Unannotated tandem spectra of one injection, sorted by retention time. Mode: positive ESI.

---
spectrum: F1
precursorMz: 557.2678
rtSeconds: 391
mz_values: [283.254, 555.420, 557.270]
intensity_values: [8, 9, 100]

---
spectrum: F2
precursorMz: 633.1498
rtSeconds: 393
mz_values: [194.985, 223.043, 225.031, 226.936, 237.096, 284.994, 301.048, 302.045, 355.063, 357.060, 360.015, 361.017, 631.450, 631.579, 633.150]
intensity_values: [2, 2, 1, 1, 1, 2, 2, 1, 2, 5, 1, 2, 1, 1, 100]

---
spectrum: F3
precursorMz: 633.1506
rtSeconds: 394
mz_values: [194.986, 223.049, 225.039, 226.030, 227.022, 281.041, 284.999, 285.995, 286.997, 299.049, 300.052, 301.047, 355.063, 356.063, 357.057, 358.065, 361.017, 633.150]
intensity_values: [1, 2, 2, 2, 1, 1, 2, 1, 2, 3, 2, 2, 3, 2, 6, 1, 2, 100]

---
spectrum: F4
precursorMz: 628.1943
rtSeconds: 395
mz_values: [167.035, 223.048, 224.046, 225.029, 266.984, 281.040, 284.997, 285.999, 299.050, 300.050, 303.010, 355.061, 356.063, 357.059, 359.020, 371.093, 372.096, 625.030]
intensity_values: [10, 48, 10, 32, 16, 11, 36, 15, 57, 15, 8, 100, 36, 25, 28, 26, 12, 9]

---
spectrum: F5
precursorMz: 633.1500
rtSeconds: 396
mz_values: [167.034, 223.047, 225.043, 227.026, 283.036, 284.997, 285.993, 286.993, 299.057, 300.049, 301.049, 355.062, 356.062, 357.060, 358.062, 361.021, 373.099, 633.150]
intensity_values: [1, 2, 1, 2, 1, 2, 2, 2, 2, 2, 2, 3, 3, 5, 2, 2, 1, 100]

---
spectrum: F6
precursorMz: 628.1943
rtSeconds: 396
mz_values: [73.014, 223.047, 224.048, 225.027, 281.039, 284.998, 286.000, 299.051, 300.053, 341.009, 355.061, 356.063, 357.060, 359.023, 360.021, 371.093, 429.080, 625.037]
intensity_values: [11, 45, 14, 37, 19, 49, 10, 53, 19, 11, 100, 44, 20, 22, 10, 21, 11, 16]

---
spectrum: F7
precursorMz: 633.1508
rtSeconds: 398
mz_values: [194.986, 227.009, 357.060, 532.443, 598.397, 633.150]
intensity_values: [10, 4, 5, 4, 4, 100]

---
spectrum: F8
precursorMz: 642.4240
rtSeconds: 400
mz_values: [89.031, 144.054, 166.071, 255.218, 256.221, 271.069, 283.251, 284.258, 311.285, 312.284, 523.467, 545.448, 640.584, 642.425]
intensity_values: [4, 4, 3, 17, 3, 3, 62, 10, 15, 6, 11, 8, 35, 100]

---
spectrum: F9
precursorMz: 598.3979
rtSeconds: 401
mz_values: [124.064, 133.062, 166.068, 184.868, 311.285, 340.345, 557.268, 595.292, 595.376, 596.332, 596.591, 598.397]
intensity_values: [3, 5, 5, 3, 3, 3, 4, 4, 3, 3, 10, 100]

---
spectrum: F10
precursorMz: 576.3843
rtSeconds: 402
mz_values: [573.350, 574.265, 576.385]
intensity_values: [2, 2, 100]

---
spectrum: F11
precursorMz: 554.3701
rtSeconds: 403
mz_values: [175.857, 211.077, 283.246, 298.261, 311.279, 355.061, 550.618, 551.504, 551.631, 552.279, 552.614, 552.788, 554.369]
intensity_values: [2, 2, 2, 4, 2, 3, 2, 5, 16, 6, 5, 2, 100]

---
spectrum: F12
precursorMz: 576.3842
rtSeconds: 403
mz_values: [133.061, 144.053, 574.408, 576.383]
intensity_values: [3, 3, 2, 100]

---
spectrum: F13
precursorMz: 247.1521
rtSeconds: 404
mz_values: [70.032, 83.029, 107.032, 120.056, 124.061, 125.064, 148.064, 149.068, 154.051, 165.093, 189.097, 245.113]
intensity_values: [3, 5, 9, 7, 100, 6, 15, 3, 8, 10, 3, 2]

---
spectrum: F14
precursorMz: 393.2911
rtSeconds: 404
mz_values: [98.956, 149.000, 150.004, 167.014, 184.870, 391.276, 393.291]
intensity_values: [6, 100, 6, 5, 8, 17, 33]

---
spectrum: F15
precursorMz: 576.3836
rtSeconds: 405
mz_values: [144.050, 437.187, 574.443, 576.384]
intensity_values: [3, 3, 3, 100]

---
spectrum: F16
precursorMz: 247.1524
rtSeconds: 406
mz_values: [83.032, 98.031, 107.031, 120.055, 124.061, 125.063, 148.065, 154.053, 165.092, 189.098]
intensity_values: [2, 2, 8, 8, 100, 7, 24, 6, 12, 2]

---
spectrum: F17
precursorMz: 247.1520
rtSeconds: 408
mz_values: [70.036, 83.027, 107.031, 120.056, 124.061, 148.065, 149.066, 154.050, 165.092, 172.092]
intensity_values: [2, 5, 11, 4, 100, 27, 3, 2, 11, 2]

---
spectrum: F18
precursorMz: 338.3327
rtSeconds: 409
mz_values: [69.036, 83.054, 93.040, 95.056, 97.036, 97.072, 100.046, 107.058, 109.074, 111.053, 111.090, 114.065, 121.075, 135.093, 139.087, 149.110, 303.293, 338.332]
intensity_values: [59, 99, 50, 68, 59, 100, 49, 72, 48, 58, 48, 56, 60, 76, 44, 66, 47, 61]

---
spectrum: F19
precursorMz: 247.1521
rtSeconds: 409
mz_values: [83.029, 107.031, 120.054, 124.061, 125.064, 148.063, 149.067, 154.054, 165.092]
intensity_values: [5, 9, 13, 100, 5, 27, 4, 5, 8]

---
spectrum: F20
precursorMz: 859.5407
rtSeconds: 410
mz_values: [739.451, 740.452, 857.221, 859.543]
intensity_values: [2, 4, 3, 100]

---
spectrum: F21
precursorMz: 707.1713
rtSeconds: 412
mz_values: [194.985, 223.049, 225.031, 299.055, 299.247, 300.054, 301.052, 355.060, 356.067, 357.060, 359.020, 361.017, 371.094, 523.473, 537.486, 704.457, 705.456, 707.171]
intensity_values: [19, 4, 2, 3, 2, 2, 2, 4, 2, 9, 4, 2, 2, 2, 6, 2, 3, 100]

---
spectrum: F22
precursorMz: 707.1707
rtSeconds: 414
mz_values: [194.984, 223.050, 225.029, 284.998, 299.051, 300.050, 301.049, 355.062, 356.063, 357.059, 358.059, 359.023, 361.020, 373.086, 431.091, 432.080, 537.480, 707.170]
intensity_values: [7, 3, 1, 2, 4, 1, 3, 4, 3, 6, 2, 1, 1, 1, 2, 1, 2, 100]

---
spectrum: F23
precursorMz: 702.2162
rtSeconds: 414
mz_values: [167.034, 194.984, 223.048, 225.026, 281.039, 284.997, 297.070, 299.050, 300.052, 341.009, 355.062, 356.062, 357.061, 359.021, 360.019, 371.092, 429.084, 509.456]
intensity_values: [10, 55, 41, 15, 10, 26, 10, 38, 10, 12, 100, 44, 15, 45, 17, 20, 18, 13]

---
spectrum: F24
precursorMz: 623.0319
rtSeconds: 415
mz_values: [269.924, 287.936, 289.931, 331.944, 351.951, 373.956, 393.963, 413.971, 415.967, 455.983, 457.979, 475.991, 477.986, 478.985, 540.005, 541.007, 558.016, 623.032]
intensity_values: [4, 5, 7, 12, 9, 4, 23, 17, 15, 18, 6, 22, 37, 4, 98, 10, 33, 100]

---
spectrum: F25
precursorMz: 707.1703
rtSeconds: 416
mz_values: [194.983, 223.047, 224.046, 225.027, 225.044, 284.995, 285.996, 299.052, 300.052, 301.049, 355.059, 356.060, 357.062, 359.018, 360.023, 361.019, 537.483, 707.170]
intensity_values: [6, 2, 2, 2, 2, 2, 2, 3, 2, 3, 5, 4, 7, 3, 2, 2, 2, 100]

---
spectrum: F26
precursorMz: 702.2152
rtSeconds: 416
mz_values: [194.984, 223.047, 224.046, 225.028, 266.985, 281.041, 284.995, 299.051, 300.051, 341.008, 355.060, 356.061, 357.059, 359.019, 371.092, 372.095, 429.084, 509.455]
intensity_values: [71, 35, 12, 21, 13, 16, 31, 46, 15, 13, 100, 40, 24, 45, 26, 14, 29, 13]

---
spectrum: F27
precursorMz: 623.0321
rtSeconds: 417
mz_values: [252.072, 289.931, 290.915, 331.945, 351.951, 353.947, 373.955, 393.964, 413.971, 415.966, 455.983, 457.979, 475.990, 477.985, 540.004, 541.005, 558.016, 623.031]
intensity_values: [5, 7, 5, 12, 8, 5, 5, 22, 14, 13, 19, 7, 22, 42, 98, 10, 32, 100]

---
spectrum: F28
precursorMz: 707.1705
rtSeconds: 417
mz_values: [194.984, 223.047, 225.041, 284.998, 286.993, 299.052, 301.046, 355.059, 356.061, 357.062, 358.060, 359.021, 361.019, 537.484, 538.491, 646.463, 704.457, 707.170]
intensity_values: [19, 3, 3, 2, 3, 4, 2, 3, 3, 7, 2, 3, 5, 4, 2, 4, 3, 100]

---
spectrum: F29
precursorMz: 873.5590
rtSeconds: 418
mz_values: [120.942, 194.982, 342.754, 509.452, 646.361, 646.469, 704.461, 725.437, 873.559]
intensity_values: [1, 2, 1, 1, 1, 1, 1, 1, 100]

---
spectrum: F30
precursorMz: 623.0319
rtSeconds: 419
mz_values: [252.073, 289.932, 331.944, 333.940, 351.951, 353.947, 373.956, 393.964, 413.970, 415.967, 455.983, 457.978, 475.991, 477.986, 540.004, 541.006, 558.016, 623.032]
intensity_values: [6, 8, 13, 5, 8, 5, 5, 24, 15, 13, 18, 7, 21, 36, 100, 8, 33, 98]

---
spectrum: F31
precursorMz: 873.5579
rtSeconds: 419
mz_values: [97.073, 194.981, 645.346, 646.458, 873.559]
intensity_values: [1, 1, 1, 1, 100]

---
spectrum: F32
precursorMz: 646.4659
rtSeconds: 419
mz_values: [95.054, 123.092, 137.108, 184.867, 194.985, 230.055, 237.088, 299.247, 507.431, 523.471, 524.472, 534.338, 535.339, 545.461, 546.453, 643.429, 646.465]
intensity_values: [1, 1, 2, 2, 4, 1, 1, 1, 4, 3, 2, 8, 2, 1, 3, 1, 100]

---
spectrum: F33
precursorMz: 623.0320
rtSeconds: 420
mz_values: [252.071, 289.931, 331.944, 351.952, 353.946, 393.963, 413.972, 415.966, 455.982, 457.978, 475.990, 477.986, 478.983, 540.004, 541.005, 558.015, 623.032]
intensity_values: [5, 7, 12, 9, 5, 24, 14, 13, 21, 7, 24, 37, 5, 100, 8, 34, 97]

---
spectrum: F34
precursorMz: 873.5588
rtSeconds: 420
mz_values: [194.985, 646.470, 703.448, 704.461, 711.513, 739.462, 873.559]
intensity_values: [4, 1, 1, 1, 1, 1, 100]

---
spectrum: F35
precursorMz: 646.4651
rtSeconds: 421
mz_values: [90.946, 109.076, 120.941, 184.867, 194.985, 507.434, 517.310, 523.470, 524.475, 534.334, 535.345, 545.452, 643.479, 646.466]
intensity_values: [2, 2, 2, 1, 2, 4, 1, 8, 3, 8, 2, 4, 1, 100]

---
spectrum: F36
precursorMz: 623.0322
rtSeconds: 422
mz_values: [289.932, 290.915, 331.944, 351.951, 393.964, 413.971, 415.967, 455.982, 457.979, 475.990, 477.985, 540.004, 541.007, 558.015, 623.031]
intensity_values: [6, 4, 12, 7, 20, 14, 12, 21, 5, 21, 36, 98, 11, 28, 100]

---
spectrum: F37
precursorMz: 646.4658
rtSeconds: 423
mz_values: [109.073, 194.984, 507.436, 517.323, 523.468, 524.470, 534.336, 535.343, 545.455, 546.451, 644.446, 644.598, 646.467]
intensity_values: [3, 10, 4, 3, 10, 6, 10, 6, 8, 4, 4, 2, 100]

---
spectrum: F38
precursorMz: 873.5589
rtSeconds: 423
mz_values: [194.986, 198.960, 211.189, 509.447, 646.465, 703.458, 873.558]
intensity_values: [6, 1, 1, 1, 1, 3, 100]

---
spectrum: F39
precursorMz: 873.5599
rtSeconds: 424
mz_values: [194.987, 646.456, 739.461, 873.558]
intensity_values: [4, 2, 2, 100]

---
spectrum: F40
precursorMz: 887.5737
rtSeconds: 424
mz_values: [194.984, 369.254, 523.472, 545.444, 717.471, 718.460, 885.548, 887.575]
intensity_values: [4, 1, 1, 1, 1, 1, 1, 100]

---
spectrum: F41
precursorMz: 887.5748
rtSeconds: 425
mz_values: [194.983, 523.471, 717.474, 725.442, 887.574]
intensity_values: [2, 1, 1, 1, 100]

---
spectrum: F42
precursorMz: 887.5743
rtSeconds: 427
mz_values: [194.986, 887.575]
intensity_values: [1, 100]

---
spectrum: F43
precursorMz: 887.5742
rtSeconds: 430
mz_values: [194.982, 523.475, 725.518, 887.574]
intensity_values: [1, 1, 1, 100]

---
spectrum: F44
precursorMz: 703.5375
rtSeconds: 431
mz_values: [84.997, 95.056, 97.072, 109.001, 109.074, 123.090, 127.013, 137.109, 145.026, 151.125, 194.984, 207.194, 225.205, 299.247, 369.256, 370.258, 387.266, 509.452]
intensity_values: [8, 11, 10, 16, 9, 8, 14, 8, 27, 12, 100, 14, 15, 18, 65, 19, 27, 14]

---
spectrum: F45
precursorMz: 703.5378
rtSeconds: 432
mz_values: [95.056, 96.999, 108.998, 109.072, 111.089, 125.107, 127.013, 137.110, 145.027, 194.984, 207.193, 225.205, 299.247, 369.257, 370.259, 387.265, 509.453, 551.330]
intensity_values: [8, 9, 7, 8, 7, 7, 15, 9, 22, 100, 10, 10, 11, 42, 15, 11, 19, 8]

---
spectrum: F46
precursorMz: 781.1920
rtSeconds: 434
mz_values: [223.047, 225.043, 299.053, 300.051, 301.048, 355.062, 356.064, 357.061, 358.061, 359.019, 360.021, 361.015, 371.093, 372.094, 373.089, 429.083, 430.082, 781.191]
intensity_values: [5, 3, 4, 5, 3, 9, 7, 9, 3, 6, 4, 4, 3, 3, 4, 3, 3, 100]

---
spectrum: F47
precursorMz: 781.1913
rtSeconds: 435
mz_values: [223.048, 224.048, 284.998, 285.998, 299.052, 301.047, 355.062, 356.063, 357.061, 358.060, 359.019, 360.021, 361.019, 371.092, 372.095, 373.096, 431.081, 781.190]
intensity_values: [6, 3, 3, 3, 7, 4, 12, 9, 12, 3, 5, 4, 5, 3, 3, 4, 3, 100]

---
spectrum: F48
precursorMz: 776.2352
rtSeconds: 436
mz_values: [167.035, 194.986, 223.047, 225.027, 281.038, 284.997, 297.070, 299.052, 300.051, 341.011, 355.061, 356.062, 357.062, 359.022, 360.021, 371.093, 372.094, 429.084]
intensity_values: [10, 12, 34, 11, 13, 20, 9, 44, 10, 9, 100, 31, 21, 35, 11, 33, 11, 24]

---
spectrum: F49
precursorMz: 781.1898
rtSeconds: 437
mz_values: [223.047, 285.000, 299.051, 300.051, 301.049, 355.062, 356.061, 357.059, 358.060, 359.019, 360.021, 361.019, 371.093, 372.095, 373.092, 430.083, 431.083, 781.189]
intensity_values: [6, 5, 8, 6, 4, 13, 9, 11, 3, 7, 6, 5, 5, 2, 5, 3, 3, 100]

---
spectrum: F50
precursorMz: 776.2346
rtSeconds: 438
mz_values: [194.986, 223.047, 224.050, 281.039, 284.998, 297.072, 299.051, 300.050, 301.048, 341.007, 355.061, 356.063, 357.060, 359.020, 360.021, 361.018, 371.093, 429.084]
intensity_values: [15, 31, 10, 13, 27, 13, 47, 10, 9, 11, 100, 39, 24, 45, 12, 10, 33, 25]

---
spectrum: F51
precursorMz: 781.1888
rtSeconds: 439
mz_values: [105.041, 122.071, 124.060, 198.957, 284.999, 299.052, 300.047, 355.060, 356.065, 357.060, 359.052, 361.013, 429.082, 495.263, 607.392, 663.445, 725.436, 781.191]
intensity_values: [6, 7, 7, 6, 7, 9, 6, 21, 8, 8, 5, 11, 6, 8, 10, 5, 6, 100]

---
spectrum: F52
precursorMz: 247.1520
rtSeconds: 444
mz_values: [83.029, 98.031, 107.033, 120.055, 124.061, 125.065, 148.063, 149.066, 165.091, 189.094]
intensity_values: [3, 2, 8, 3, 100, 6, 26, 2, 11, 3]

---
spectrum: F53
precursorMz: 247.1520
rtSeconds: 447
mz_values: [80.916, 83.028, 107.033, 120.054, 124.061, 125.062, 148.064, 154.053, 165.092]
intensity_values: [2, 3, 10, 3, 100, 5, 20, 3, 14]

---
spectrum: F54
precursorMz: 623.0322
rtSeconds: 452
mz_values: [287.936, 289.932, 290.916, 291.929, 331.946, 351.952, 373.958, 393.964, 413.971, 415.968, 455.983, 457.979, 475.990, 477.986, 540.004, 541.007, 558.015, 623.031]
intensity_values: [4, 6, 5, 5, 11, 9, 4, 21, 14, 12, 19, 5, 21, 35, 100, 9, 30, 89]

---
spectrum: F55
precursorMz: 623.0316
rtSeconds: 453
mz_values: [269.924, 289.932, 290.916, 331.946, 351.952, 353.947, 393.964, 413.971, 415.967, 455.983, 457.978, 475.990, 477.985, 478.985, 540.003, 541.008, 558.015, 623.032]
intensity_values: [5, 5, 4, 12, 8, 4, 20, 12, 14, 19, 6, 20, 36, 4, 94, 9, 27, 100]

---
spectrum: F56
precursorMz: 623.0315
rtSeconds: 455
mz_values: [269.925, 287.934, 289.931, 331.944, 351.952, 353.945, 373.957, 393.963, 413.970, 415.966, 455.983, 457.979, 475.990, 477.986, 540.003, 541.006, 558.015, 623.031]
intensity_values: [5, 4, 7, 13, 8, 6, 4, 24, 16, 13, 20, 7, 25, 37, 100, 9, 34, 94]

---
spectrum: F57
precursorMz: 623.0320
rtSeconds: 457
mz_values: [289.931, 329.948, 331.944, 351.950, 353.949, 393.963, 395.959, 413.971, 415.967, 455.983, 457.978, 475.990, 477.984, 540.004, 541.010, 558.014, 623.031]
intensity_values: [7, 5, 13, 9, 5, 24, 4, 14, 12, 21, 7, 21, 37, 100, 9, 35, 95]

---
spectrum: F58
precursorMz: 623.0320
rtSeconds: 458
mz_values: [269.922, 289.932, 331.945, 351.951, 352.938, 353.947, 373.957, 393.964, 413.971, 415.965, 455.982, 457.979, 475.989, 477.986, 540.004, 541.007, 558.015, 623.031]
intensity_values: [6, 10, 16, 9, 5, 6, 5, 24, 12, 17, 22, 6, 22, 38, 100, 9, 33, 93]

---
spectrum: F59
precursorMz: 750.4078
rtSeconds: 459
mz_values: [198.956, 579.461, 693.346, 709.382, 710.386, 711.381, 712.383, 713.393]
intensity_values: [4, 6, 3, 100, 45, 44, 16, 4]

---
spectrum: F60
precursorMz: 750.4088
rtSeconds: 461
mz_values: [173.995, 198.956, 579.460, 683.401, 693.354, 709.382, 710.386, 711.382, 712.384, 713.382]
intensity_values: [3, 6, 6, 2, 3, 100, 44, 50, 17, 3]

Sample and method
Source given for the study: Skin microbe isolates
Instrument: impact HD
Extract: SPE HLB, 100% MeOH elution
Material: culture extract of skin isolate
Medium: TSB
Setting: human skin isolate
Study: Human Skin Microbiome Isolates
